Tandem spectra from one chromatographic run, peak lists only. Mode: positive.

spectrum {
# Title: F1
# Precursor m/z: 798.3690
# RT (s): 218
120.0798|24
169.0972|28
173.0960|19
215.1021|19
217.0915|17
225.1264|24
247.0734|17
267.1369|23
281.1544|22
286.1308|17
300.1507|17
387.1920|44
419.1593|64
446.2190|27
490.2278|50
495.2406|29
500.2219|38
501.2266|19
515.2288|19
518.2268|100
519.2304|27
569.2939|19
578.3058|20
580.2832|27
599.2805|21
614.3713|20
617.2997|33
798.3751|26
}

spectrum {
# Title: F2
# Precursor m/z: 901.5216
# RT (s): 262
129.1022|18
197.1287|16
215.1386|14
229.1519|16
261.1532|17
302.1342|16
314.1735|27
356.2150|19
397.2102|18
415.2207|87
416.2181|36
488.3132|14
500.3080|17
511.2937|16
528.3001|81
529.3029|38
540.3312|14
613.3874|36
623.3788|14
639.3400|15
641.3856|67
642.3904|24
657.3468|18
688.3815|14
752.4174|22
770.4302|29
771.4396|29
901.5232|100
}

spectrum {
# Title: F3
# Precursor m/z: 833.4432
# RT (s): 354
107.0098|10
129.1037|11
170.0871|10
171.1101|10
173.1286|10
184.0758|19
187.1108|9
213.0904|10
223.0794|10
229.1471|11
231.0679|10
271.1477|10
304.1118|9
311.1475|10
318.2068|10
333.1180|10
373.2497|10
435.0578|15
437.1929|100
438.1971|64
439.1974|10
440.2268|9
483.4857|10
509.3517|10
589.2509|10
634.3647|10
689.6459|10
718.3256|10
}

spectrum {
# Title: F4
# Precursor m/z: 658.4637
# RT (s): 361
93.9761|14
129.1047|12
155.0759|11
155.1205|12
181.2219|11
184.0804|11
217.0725|13
229.1022|11
242.2347|12
244.2637|100
245.2668|52
262.8940|14
267.1234|13
339.3031|12
340.2888|14
378.9124|12
382.2046|12
431.2019|13
437.1952|15
464.2908|12
509.9586|12
518.7948|15
540.2236|11
542.3206|14
571.3184|12
608.4353|11
643.3680|12
656.8802|12
}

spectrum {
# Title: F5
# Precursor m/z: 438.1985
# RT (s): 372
93.0688|9
107.0612|10
110.0748|11
120.0756|11
138.0731|11
146.1074|9
161.1017|10
171.0685|13
184.0859|10
212.9685|12
225.1596|10
228.9727|9
239.1324|9
256.1280|12
267.2048|12
271.9502|11
273.1053|9
303.1212|23
303.1628|11
306.3101|10
327.7054|14
358.1704|11
377.1618|9
388.8713|10
421.2504|10
435.8999|9
436.2528|9
438.1989|100
}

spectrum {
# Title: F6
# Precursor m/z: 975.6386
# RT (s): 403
105.1080|9
106.0496|8
136.1018|10
184.0753|33
264.2718|9
265.2702|8
313.2729|18
339.2843|30
340.2949|9
349.8860|10
436.2846|11
454.2896|26
455.3015|10
478.3430|15
496.3390|100
497.3433|23
498.3470|10
518.3101|15
519.3176|10
522.3571|20
523.3508|21
524.3027|8
526.1787|7
630.6209|24
631.6248|33
632.6415|14
632.7188|10
648.6338|10
}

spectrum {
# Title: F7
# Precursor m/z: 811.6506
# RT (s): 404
98.9880|5
104.1103|9
184.0741|100
185.0775|9
204.0939|5
207.9978|4
210.0919|3
242.2039|4
292.1103|5
339.2868|24
363.2899|4
370.1570|4
411.9392|4
418.8509|4
459.2507|3
496.3408|20
497.3442|13
498.3479|6
518.3149|6
520.1771|4
522.3591|5
544.3327|5
545.3322|3
546.2731|5
568.3246|6
627.1957|4
628.5421|6
629.6143|4
}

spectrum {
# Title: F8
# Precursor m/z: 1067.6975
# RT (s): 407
104.1072|23
184.0741|31
184.1125|8
185.0739|7
496.3420|39
497.3391|11
498.3357|8
498.3800|8
504.3398|11
505.7201|8
518.3219|25
522.3551|32
523.3566|21
528.3914|7
544.3400|100
544.4431|8
545.3374|41
546.2834|36
546.3534|78
547.2870|10
547.3533|24
548.3640|11
549.3644|10
570.3536|15
572.3676|10
686.3077|8
1065.6852|16
1067.6990|19
}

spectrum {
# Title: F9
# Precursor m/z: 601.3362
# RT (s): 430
86.0961|11
98.9869|11
123.1242|12
173.0185|20
181.0906|15
184.0758|14
198.0918|12
235.1099|12
252.2863|15
257.1338|11
263.2379|16
277.2167|12
285.2794|11
314.2015|15
317.0762|11
317.1789|13
318.2054|12
321.2489|17
323.2686|11
327.2264|11
341.3047|100
342.3088|34
343.3163|15
363.2665|12
365.2203|13
366.2733|12
485.2655|15
597.4135|12
}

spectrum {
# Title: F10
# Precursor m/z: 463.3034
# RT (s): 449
109.1029|10
112.1136|8
155.0165|9
156.0776|8
186.0912|8
213.1018|7
215.0913|10
217.0754|7
222.1272|8
228.9304|7
243.1141|7
261.8089|8
268.3040|6
272.2484|8
273.0066|8
294.2782|7
294.3166|74
312.3281|17
312.8256|7
313.3356|18
315.1891|7
333.2484|8
337.1620|7
349.2279|7
349.2650|6
392.2957|18
414.3510|7
463.3031|100
}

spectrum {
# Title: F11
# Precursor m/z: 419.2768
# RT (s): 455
79.0540|6
85.0290|6
98.9840|5
101.0715|5
113.0583|5
118.0842|6
129.0934|6
136.0623|5
136.0785|5
140.0690|5
142.0579|5
145.1071|6
155.0679|5
184.0716|6
195.1791|5
226.9646|5
231.1010|5
282.0969|5
293.1367|11
294.1350|6
313.1527|5
320.2239|7
333.1643|5
348.1923|6
375.2800|5
376.2563|5
417.2979|7
419.2763|100
}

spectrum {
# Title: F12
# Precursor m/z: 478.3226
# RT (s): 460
96.0902|5
119.0930|5
121.0643|5
136.9309|4
140.0703|5
149.1311|6
166.0950|5
171.1256|4
199.1454|5
203.1203|4
205.0485|5
224.0155|4
229.1199|4
258.2797|6
277.1475|5
306.3192|11
330.9192|7
337.2701|5
339.2901|8
341.2428|4
353.1916|5
383.2585|6
404.8127|6
434.2722|9
435.2600|5
449.2763|5
450.2830|4
478.3221|100
}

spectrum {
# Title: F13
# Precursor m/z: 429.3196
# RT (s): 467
79.0539|14
85.0289|13
86.0954|14
120.1015|11
123.0517|12
129.1023|13
130.9997|13
132.0209|12
133.1024|12
134.0661|13
135.1178|13
147.0650|13
147.1181|12
148.9052|12
151.1159|11
173.0996|17
180.9586|14
183.0298|13
255.1486|18
285.1933|13
293.0550|13
324.3305|16
325.3387|15
331.3131|12
341.1947|11
352.1497|14
375.1949|11
429.3200|100
}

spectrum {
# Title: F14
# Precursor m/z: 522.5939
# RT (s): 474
90.1085|13
98.9878|10
104.1040|17
109.1007|9
113.0962|9
116.0451|9
117.1032|9
125.0007|17
131.8519|11
133.0874|9
135.1246|9
138.0565|11
155.0088|14
173.0169|10
184.0207|10
184.0729|68
197.0830|10
233.1449|9
258.2741|16
297.2383|9
308.2992|10
322.2542|9
339.2933|35
347.3491|11
507.0709|12
519.4099|9
520.4614|9
522.5982|100
}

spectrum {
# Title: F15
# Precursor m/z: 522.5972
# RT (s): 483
106.8453|6
120.0821|6
140.0774|7
163.1138|6
167.0751|7
184.0759|13
217.1399|7
218.0959|5
235.1591|5
253.1620|6
257.2744|7
270.2794|7
270.3264|6
282.2840|6
301.1399|9
321.1567|6
333.1941|6
339.2880|10
348.1183|8
356.9261|6
364.3514|7
366.2967|8
411.3583|6
412.2377|6
425.2253|7
484.7584|5
520.3185|6
522.5985|100
}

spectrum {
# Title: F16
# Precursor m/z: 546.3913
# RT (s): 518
107.0879|16
116.0561|15
117.0734|20
119.0843|56
119.1186|14
120.0918|18
140.0704|14
142.0228|16
149.0219|16
163.1082|26
165.1089|22
179.0716|14
184.0723|15
191.1759|14
267.1245|14
276.2656|14
310.3170|14
323.1885|18
329.9690|17
354.3096|14
374.3779|100
375.3787|35
392.3866|44
393.4253|15
394.3745|14
422.2096|15
439.0805|17
472.3511|22
}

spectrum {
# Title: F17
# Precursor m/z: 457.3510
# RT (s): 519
65.9834|17
81.0692|15
85.0253|13
86.0973|16
93.0687|13
109.0996|24
111.0823|13
115.0837|14
121.0621|16
144.1007|15
152.0755|14
173.0632|13
175.1537|13
183.1242|14
184.0750|16
195.0959|13
215.0535|13
225.0819|14
259.2550|16
286.3126|18
336.3700|13
355.3355|13
397.3287|13
405.3289|13
416.2551|14
436.4436|16
454.4904|22
457.3505|100
}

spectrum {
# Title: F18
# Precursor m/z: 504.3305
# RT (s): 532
95.0875|13
104.1320|13
125.0934|13
125.1223|13
167.0701|14
181.1257|20
184.0738|56
189.0874|16
209.1364|13
215.1265|20
218.1140|23
235.1744|13
236.1233|14
264.2714|79
264.3077|16
277.1775|14
278.1314|15
285.9597|16
332.1826|25
392.2040|21
407.2925|13
427.3760|14
429.3138|14
433.1776|14
444.3091|31
445.3060|24
501.3688|14
504.3296|100
}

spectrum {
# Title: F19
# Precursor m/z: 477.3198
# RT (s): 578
80.0523|34
109.1013|41
119.0909|38
121.0163|47
124.0883|40
136.0903|36
143.0978|36
148.0408|38
149.0732|38
167.0907|39
188.1101|42
193.2070|54
203.1800|45
209.1161|34
219.1306|33
221.1923|41
224.0990|42
225.1925|37
233.1613|37
245.1207|34
247.2416|34
255.1364|34
256.3030|42
319.3107|36
365.1935|100
475.2950|34
475.3521|44
477.3201|60
}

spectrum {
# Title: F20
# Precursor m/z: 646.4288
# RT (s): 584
136.9519|10
161.0664|9
209.1393|10
223.0978|28
223.8580|11
232.1328|11
234.1477|12
244.1288|13
262.1456|16
263.1529|11
264.2660|15
274.1477|9
278.1424|16
280.1607|22
281.1606|21
283.1192|19
284.1262|11
320.1534|12
339.2960|9
388.2561|9
472.2653|12
474.2891|13
534.3105|20
586.4048|22
587.4120|10
617.6491|9
644.4160|75
646.4264|100
}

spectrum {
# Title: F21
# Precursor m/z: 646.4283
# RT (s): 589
177.0961|21
205.0910|24
218.1102|19
223.0933|21
264.2652|18
265.1028|23
266.1104|17
267.2953|22
269.2585|19
280.1569|40
281.1617|20
282.3102|20
283.1224|23
284.1645|18
284.2943|22
286.3122|21
319.2674|17
321.1526|22
326.1592|17
391.2182|17
414.2651|26
472.2663|21
474.2778|22
584.3968|18
586.4120|71
587.4088|20
644.4184|53
646.4303|100
}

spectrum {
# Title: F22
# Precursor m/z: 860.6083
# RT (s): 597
123.1135|8
161.1343|9
184.0733|38
185.0801|8
195.2262|10
233.2211|9
262.2544|38
263.2554|8
264.2585|9
264.3074|10
265.2649|9
268.0044|8
268.1639|8
285.9627|9
337.2774|11
500.4781|21
501.4817|14
502.4872|10
516.2892|8
518.4919|100
519.4936|44
601.5020|8
603.5402|9
604.5431|12
606.5535|11
680.5471|11
842.5905|16
843.5990|12
}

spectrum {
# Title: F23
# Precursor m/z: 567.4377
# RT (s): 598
100.0767|7
104.0995|7
110.0748|7
118.1124|8
140.0986|9
147.1135|12
148.1133|7
175.1132|18
202.1233|47
203.1239|7
204.1378|14
220.1352|24
221.1236|11
222.1195|7
228.1372|7
230.1166|20
231.1261|10
247.9953|7
248.1292|100
249.1309|22
266.1389|52
267.1426|11
268.3009|7
281.2996|7
282.3098|9
283.2656|7
294.1284|7
378.2628|8
}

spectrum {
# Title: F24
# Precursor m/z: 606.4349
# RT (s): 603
109.1048|16
144.1219|14
177.1134|13
184.0786|13
217.1215|16
217.1540|14
235.1333|50
236.2329|13
249.1286|16
250.2662|14
258.1485|39
276.1600|100
276.2112|14
277.1617|27
304.1602|17
315.3085|14
322.1649|46
336.1797|61
337.1826|18
364.1739|27
365.1960|16
383.1984|14
434.2905|45
448.3026|14
494.3252|20
603.4661|20
603.5383|14
606.4335|46
}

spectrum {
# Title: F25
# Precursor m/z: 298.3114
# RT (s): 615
91.0508|9
97.0650|14
103.0515|7
124.1103|7
137.0914|8
149.0606|8
149.0922|8
159.0894|8
174.0871|11
179.1778|8
182.1355|8
186.2252|7
194.1501|8
209.1132|8
210.1349|8
219.1008|7
219.2127|10
223.1118|7
228.2271|8
229.0807|7
237.1273|9
252.2778|8
257.1371|9
259.1620|7
268.3006|7
271.1409|9
280.3005|8
298.3125|100
}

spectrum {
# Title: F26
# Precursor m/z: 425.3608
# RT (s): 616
93.0668|10
95.0816|8
111.1220|10
130.9998|13
131.9023|8
146.0976|8
150.1036|10
151.1500|10
172.0473|14
184.0707|9
187.7855|11
191.1868|10
199.2182|10
231.2218|11
275.2907|10
315.1891|12
323.2903|8
324.3258|22
325.1837|8
353.2101|9
365.3497|9
368.3232|8
382.4026|12
392.3766|12
408.4603|9
410.2701|11
423.3210|8
425.3599|100
}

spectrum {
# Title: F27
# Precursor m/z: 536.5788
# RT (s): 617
103.0556|7
123.1180|6
127.0350|7
132.0987|6
141.1475|6
162.0188|7
167.0547|6
171.0788|7
184.0695|8
189.1582|8
254.2441|6
255.2842|9
256.2691|7
264.2643|9
275.1951|7
282.2808|10
282.3178|12
284.2952|11
285.3043|7
287.1809|7
366.3725|7
490.3015|6
494.5421|6
495.5357|9
520.5716|16
534.4185|9
534.5572|6
536.5779|100
}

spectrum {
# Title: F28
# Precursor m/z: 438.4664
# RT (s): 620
95.0835|9
112.0818|7
146.9764|9
186.1848|9
189.1665|8
191.1786|6
200.2006|14
214.2554|16
215.2225|7
222.0502|6
226.2524|7
228.2319|14
240.2679|6
242.2476|12
257.2807|7
270.2831|16
322.2440|6
324.3241|7
337.1754|6
352.3366|7
353.3186|6
360.6838|7
390.1735|6
394.4059|9
405.3208|6
430.7314|7
436.4822|8
438.4688|100
}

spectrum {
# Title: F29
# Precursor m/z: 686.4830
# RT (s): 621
76.9630|8
118.0820|9
125.0289|8
159.1197|8
184.0752|11
205.0866|13
223.0969|18
233.0802|23
233.1121|8
244.1352|8
248.1393|8
251.0928|100
251.1387|10
252.0933|12
253.1037|9
262.1455|8
269.1019|55
269.1514|9
270.0989|13
270.1339|10
271.1182|8
290.1385|9
308.1498|23
311.1089|11
325.1666|43
326.1626|10
576.3529|12
628.4640|10
}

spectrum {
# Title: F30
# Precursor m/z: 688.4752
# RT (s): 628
101.0723|14
123.1332|14
163.0810|15
177.0892|14
184.0740|41
206.0915|19
228.0829|14
233.0803|22
237.1351|15
251.0941|89
269.1014|59
279.1663|15
293.1164|16
293.1701|14
307.1543|22
308.1522|18
311.1050|22
325.1638|24
326.1679|18
381.2262|19
439.8884|14
519.2975|18
579.3157|15
628.4495|17
631.4225|21
685.4320|18
686.4568|43
688.4783|100
}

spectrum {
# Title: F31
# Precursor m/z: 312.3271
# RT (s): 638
99.0830|9
101.0896|10
124.0884|14
127.0733|12
131.0865|10
145.1025|9
147.0823|9
147.1184|13
148.0893|12
152.1517|15
172.0882|11
176.0680|15
184.1265|9
186.1279|9
196.0886|14
197.0975|11
201.0690|11
213.1428|12
223.1687|14
247.1073|9
254.1496|11
255.1270|10
259.0217|13
266.2895|9
268.2523|9
273.1548|11
295.2308|12
312.3262|100
}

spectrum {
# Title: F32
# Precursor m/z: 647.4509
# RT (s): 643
124.0883|14
125.0779|7
141.0674|9
211.1016|8
235.0677|7
236.0623|7
264.2650|8
270.2451|8
293.0658|8
304.1500|7
311.0739|7
339.1166|8
341.3532|7
351.3716|6
415.0557|7
431.3013|7
432.3340|6
435.3192|6
441.3078|7
511.4863|6
517.3167|7
535.3350|12
537.3356|9
612.0204|7
612.5663|7
645.3919|7
645.5346|7
647.4522|100
}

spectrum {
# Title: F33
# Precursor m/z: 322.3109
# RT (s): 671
95.0874|14
97.0553|11
111.0592|10
122.0615|10
123.0849|13
124.0785|12
146.0280|11
151.0892|13
158.0707|9
166.0668|11
167.0802|11
170.0894|9
194.1530|13
197.1280|9
198.0836|9
205.1140|9
207.1746|9
244.1846|11
263.1970|9
265.1355|8
271.1443|10
276.1853|11
279.2861|11
280.1604|9
283.1629|8
320.1350|9
320.3378|9
322.3116|100
}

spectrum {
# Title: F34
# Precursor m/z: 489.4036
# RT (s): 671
86.1010|85
95.0855|52
121.0980|39
123.0981|49
123.1158|47
151.1136|44
197.0805|39
197.1280|41
199.1117|46
207.0659|47
226.0880|58
233.0755|40
242.2904|64
268.3008|42
269.3013|49
270.2743|50
305.2602|58
361.3599|47
366.9398|45
375.2915|43
386.3468|46
401.2411|47
443.3016|41
443.3895|65
445.4012|49
487.3651|47
487.4140|100
487.5116|76
}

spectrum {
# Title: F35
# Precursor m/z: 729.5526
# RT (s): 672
105.0875|20
161.1344|19
183.8916|20
184.0732|76
207.0995|40
228.0860|38
233.0787|37
235.0989|28
239.0923|21
251.0929|27
279.0877|99
280.0907|21
297.0979|88
307.2975|19
337.2739|45
338.2811|26
339.2886|100
340.2956|24
341.2953|23
353.1604|49
362.2824|23
392.2770|20
585.5261|43
586.5173|23
589.6705|19
673.4714|31
685.4520|19
686.4485|20
}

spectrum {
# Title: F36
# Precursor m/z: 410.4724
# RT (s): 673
95.0856|12
97.0867|12
124.1171|8
132.9571|10
148.8765|8
158.1558|14
185.0717|7
191.1403|9
201.1648|11
204.0963|8
228.2260|9
231.0953|7
242.2918|10
254.2482|7
267.1789|8
268.2034|9
268.2978|7
270.2419|9
276.2022|12
279.0938|10
284.2917|9
286.1145|9
349.3770|8
361.2848|7
372.2943|8
408.3726|9
408.9512|8
410.4729|100
}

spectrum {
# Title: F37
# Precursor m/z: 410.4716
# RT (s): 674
86.0952|13
89.0588|10
91.0527|25
95.0855|16
106.0618|13
126.1025|12
133.0716|14
139.0851|9
149.0243|11
151.1088|10
154.0109|17
184.0708|12
186.2199|12
196.1329|12
201.1252|14
225.1535|11
228.2572|13
239.2184|13
240.2711|11
255.2474|10
280.2104|11
305.2081|12
323.2154|15
355.2569|12
363.3410|10
364.2261|10
366.1483|20
410.4734|100
}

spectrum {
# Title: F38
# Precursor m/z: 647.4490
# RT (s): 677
130.1638|10
190.1230|10
196.0632|11
211.0580|10
229.0722|16
257.2137|11
264.2701|10
265.2714|10
277.1639|17
286.1472|10
291.1222|10
304.1548|15
305.1350|12
322.1639|11
378.2223|17
416.2670|9
423.1962|13
461.3954|9
475.4027|10
476.1094|10
490.3590|15
518.3489|20
535.3268|20
536.3392|17
591.3721|14
612.5165|9
631.5685|10
647.4494|100
}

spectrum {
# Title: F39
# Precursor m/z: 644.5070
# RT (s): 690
111.0803|17
124.0883|18
139.0700|17
149.0632|24
151.0380|16
165.1154|23
167.0704|31
175.8147|21
176.0573|25
186.0871|18
194.0645|17
195.0688|26
207.0682|18
210.0804|18
211.0616|64
213.0759|100
214.0793|56
231.0859|21
235.0637|17
253.0684|41
271.0921|18
384.2128|17
423.1975|23
475.2983|29
535.3235|45
586.5568|17
587.4221|28
591.3906|20
}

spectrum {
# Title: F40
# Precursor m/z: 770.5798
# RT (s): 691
89.0626|10
111.0928|10
117.0906|8
127.1472|11
146.9858|20
164.0049|18
184.0735|100
185.0706|14
193.1158|13
204.0479|9
205.0857|9
232.1480|12
251.0947|10
251.2396|10
264.0880|8
269.1035|14
289.2905|9
309.0892|12
326.0953|9
359.9709|9
382.2166|12
435.3648|11
470.3415|10
628.5386|13
629.5500|21
630.5555|12
667.5204|10
768.6013|13
}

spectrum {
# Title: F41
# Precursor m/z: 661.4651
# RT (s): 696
85.0986|11
165.1127|12
202.1129|17
209.1132|12
213.0786|11
216.1421|13
223.9470|14
225.0897|12
247.2069|11
251.1637|21
269.1088|17
291.2205|11
303.2490|11
309.1532|12
325.0834|11
422.4013|12
487.2735|11
489.3152|13
549.3350|30
552.3321|11
557.5098|11
559.3088|11
601.4534|22
604.2940|11
613.4023|14
614.5237|11
658.5623|11
661.4670|100
}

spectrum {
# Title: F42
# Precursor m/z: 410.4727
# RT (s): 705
87.0889|12
118.0887|9
121.0689|13
134.0596|11
137.0959|12
138.1293|10
149.0197|11
151.0870|10
154.0456|13
166.1055|9
168.1356|11
177.1272|11
177.1590|12
183.0760|13
184.0968|13
199.1709|12
228.2425|14
229.0902|11
238.2696|11
245.1613|9
251.1799|10
256.3127|10
280.3038|16
304.2577|12
310.0757|14
312.3224|12
364.3025|11
410.4727|100
}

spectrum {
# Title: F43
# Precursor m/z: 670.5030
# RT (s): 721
113.1091|14
133.0877|11
133.1038|11
137.1009|10
149.0973|11
159.1172|10
166.0926|16
167.1071|11
189.1667|14
216.0459|11
267.1529|10
277.1246|24
283.1733|10
301.2865|12
311.2073|10
366.2779|12
393.2820|12
414.0926|10
418.8551|11
429.7300|10
446.3290|10
495.2753|11
558.3788|17
559.3790|11
667.3958|23
668.4015|12
668.5739|10
670.5009|100
}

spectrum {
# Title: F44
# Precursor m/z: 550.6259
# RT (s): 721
101.0722|10
102.0954|9
109.0657|10
139.1076|9
173.1156|11
177.1677|12
184.0713|13
264.2755|12
268.3021|12
270.2942|10
270.3182|20
282.3167|14
283.2636|12
304.1779|9
305.1667|9
306.1433|11
316.1784|10
417.2294|11
464.5119|13
473.4853|9
492.5531|17
494.4970|10
508.5483|12
509.5470|29
534.5553|26
535.4927|11
535.5681|9
550.6265|100
}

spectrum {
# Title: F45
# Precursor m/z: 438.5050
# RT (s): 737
67.9059|12
97.1013|15
99.0789|18
121.0643|17
126.0511|13
156.0925|21
158.1906|12
168.0761|14
170.1259|13
175.1510|18
196.1133|16
199.0808|18
199.1510|14
213.1280|13
214.2612|14
242.1202|14
267.2111|14
268.2971|15
297.2181|13
312.3195|14
327.1800|14
369.3922|14
377.2233|14
379.0942|17
382.2706|13
391.2737|15
419.8030|14
438.5047|100
}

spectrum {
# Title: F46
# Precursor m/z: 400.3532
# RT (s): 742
75.0962|10
81.0656|11
95.0506|10
95.0913|11
98.1058|13
123.9620|12
124.0882|9
125.0044|13
135.1133|10
137.1426|14
149.0922|10
158.1106|10
160.1291|11
165.1254|11
173.0500|10
173.1416|14
192.1087|10
202.1384|9
217.1600|9
221.1506|10
259.1877|12
261.1274|9
265.1419|11
275.1028|10
296.1327|10
298.1098|10
321.2741|11
400.3575|100
}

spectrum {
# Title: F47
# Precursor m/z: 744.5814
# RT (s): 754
66.0351|9
85.1041|10
124.9999|9
177.1612|7
184.0752|100
185.0809|10
195.0008|7
227.1951|9
236.1383|7
243.1759|9
267.0257|7
269.1054|7
288.1923|8
318.1781|10
337.2743|7
442.4269|8
476.8425|8
502.3288|6
585.5309|7
603.5312|35
604.5393|9
604.6565|7
605.5574|25
613.3085|8
621.4927|7
632.5428|8
681.4891|7
742.6561|7
}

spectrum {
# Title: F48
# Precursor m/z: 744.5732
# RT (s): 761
53.0369|11
85.1024|7
95.9501|8
115.1136|11
163.1493|10
164.0036|10
165.1613|9
183.9564|7
184.0744|100
184.1102|19
185.0797|10
290.2785|8
295.1676|8
308.2905|9
347.2325|7
406.7431|9
428.2888|7
431.2517|7
482.3587|7
508.3889|8
535.7977|8
603.5313|25
603.6093|9
604.5403|11
605.5510|19
626.9915|7
687.7366|7
741.4659|8
}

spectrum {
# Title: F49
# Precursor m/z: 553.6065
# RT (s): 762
86.0992|16
95.0894|15
97.0984|16
101.0688|14
179.1088|15
213.2210|16
232.1116|15
254.2870|40
255.2900|24
267.2946|26
281.2363|17
282.2840|16
311.2894|25
330.9664|17
465.5141|21
492.5537|18
493.5556|15
508.4471|17
508.5442|100
509.5489|77
510.5497|46
517.5127|24
536.5551|16
550.6299|94
551.4374|20
551.5854|23
551.6317|44
551.7335|17
}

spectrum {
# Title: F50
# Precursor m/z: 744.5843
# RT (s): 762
58.9018|5
61.0913|7
100.0509|5
174.1397|7
184.0747|100
184.1182|7
185.0733|10
189.1584|5
227.1984|6
235.1835|5
313.1915|5
331.2015|5
337.2851|6
361.2652|6
385.2615|6
481.3595|6
483.3896|5
503.3457|10
599.4957|5
601.5251|5
603.5347|14
603.6008|5
604.5458|5
605.5411|16
644.6395|6
682.4712|5
742.5775|9
744.5898|8
}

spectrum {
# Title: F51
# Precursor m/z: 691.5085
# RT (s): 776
107.0793|7
124.9977|12
163.1034|8
169.0546|10
184.0800|22
213.2178|9
218.1133|12
223.0020|8
223.0584|8
236.1231|13
265.1257|13
271.3078|8
274.2724|11
396.1090|8
411.3176|11
428.2512|10
435.4057|8
449.2475|10
466.2457|11
467.2726|10
494.7703|10
576.5707|8
577.3663|15
577.5162|9
581.3824|12
593.9595|13
689.4935|40
691.5126|100
}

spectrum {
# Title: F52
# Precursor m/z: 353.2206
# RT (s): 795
54.9504|10
75.0136|10
83.0628|16
84.0494|14
94.0668|12
107.0589|13
109.0989|10
120.0844|12
121.0689|10
124.0868|59
125.0014|10
139.9082|11
147.0991|9
148.0883|72
149.0939|10
149.1192|12
172.0859|30
174.0848|10
184.0710|10
190.0966|18
214.0928|13
215.1120|10
228.1404|10
230.1409|100
231.1443|21
296.1564|17
308.8518|9
351.3341|10
}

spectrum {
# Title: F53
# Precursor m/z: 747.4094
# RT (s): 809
113.1006|16
165.1792|18
182.0820|24
183.0865|16
184.0746|100
206.0061|14
211.9688|15
225.1505|15
232.9511|21
251.1827|16
282.8954|15
283.1319|19
361.2696|25
366.1292|19
406.1858|14
451.2471|14
483.3195|18
489.1228|17
497.4360|15
512.5385|16
603.5316|19
604.5446|16
605.5473|20
606.5736|17
629.5341|17
666.7806|16
744.5837|26
745.5951|16
}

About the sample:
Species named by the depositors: Pseudomonas aeruginosa group
Instrument: maXis
This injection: material: sputum (uncultured); health: cystic fibrosis
Dataset: WinCF pH Experiments
Tags: cystic fibrosis
Repository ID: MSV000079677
